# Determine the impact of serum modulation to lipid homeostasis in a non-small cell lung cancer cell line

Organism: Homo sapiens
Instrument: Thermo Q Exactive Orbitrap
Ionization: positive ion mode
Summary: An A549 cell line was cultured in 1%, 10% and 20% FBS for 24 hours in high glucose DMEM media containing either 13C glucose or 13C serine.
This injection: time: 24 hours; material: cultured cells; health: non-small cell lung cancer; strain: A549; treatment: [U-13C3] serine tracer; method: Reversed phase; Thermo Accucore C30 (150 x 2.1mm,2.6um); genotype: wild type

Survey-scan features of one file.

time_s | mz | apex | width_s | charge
1114 | 798.254 | 8.0e5 | 6 | 1
1114 | 882.604 | 7.2e5 | 7 | 1
1114 | 782.283 | 2.0e6 | 6 | 1
1115 | 817.424 | 9.2e5 | 139 | -
1117 | 862.631 | 3.3e6 | 12 | 1
1117 | 776.558 | 1.6e6 | 8 | 1
1117 | 740.520 | 1.5e6 | 7 | 1
1117 | 810.599 | 5.1e7 | 9 | 1
1117 | 718.538 | 2.6e7 | 7 | 1
1117 | 577.518 | 2.7e6 | 7 | 1
1117 | 832.581 | 1.5e6 | 9 | 1
1117 | 772.522 | 6.7e5 | 7 | -
1118 | 707.577 | 1.2e6 | 12 | 1
1118 | 750.544 | 1.0e7 | 7 | 1
1118 | 726.543 | 7.0e6 | 8 | 1
1119 | 766.534 | 2.1e6 | 7 | 1
1119 | 742.525 | 7.2e5 | 7 | 1
1119 | 744.554 | 4.4e7 | 7 | 1
1119 | 836.615 | 1.1e7 | 14 | 1
1119 | 774.316 | 3.9e6 | 5 | 1
1119 | 603.534 | 3.3e6 | 6 | 1
1119 | 706.574 | 2.8e6 | 12 | -
1119 | 791.341 | 2.4e6 | 5 | 1
1119 | 820.620 | 1.5e6 | 13 | 1
1121 | 688.527 | 1.3e6 | 7 | 1
1122 | 748.585 | 1.1e7 | 11 | 1
1122 | 888.647 | 2.1e6 | 10 | 1
1123 | 768.553 | 6.2e7 | 7 | 1
1123 | 627.534 | 4.7e6 | 6 | 1
1123 | 696.650 | 8.9e5 | 7 | 1
1123 | 790.534 | 3.3e6 | 7 | 1
1124 | 738.543 | 3.0e6 | 6 | 1
1125 | 793.568 | 3.1e6 | 11 | 1
1125 | 542.541 | 1.5e6 | 5 | 1
1125 | 540.534 | 8.9e5 | 5 | 1
1125 | 812.615 | 3.0e7 | 23 | 1
1125 | 732.590 | 6.5e6 | 14 | 1
1125 | 758.607 | 1.9e6 | 15 | 1
1125 | 521.503 | 7.0e5 | 22 | 1
1125 | 790.557 | 6.3e5 | 11 | -
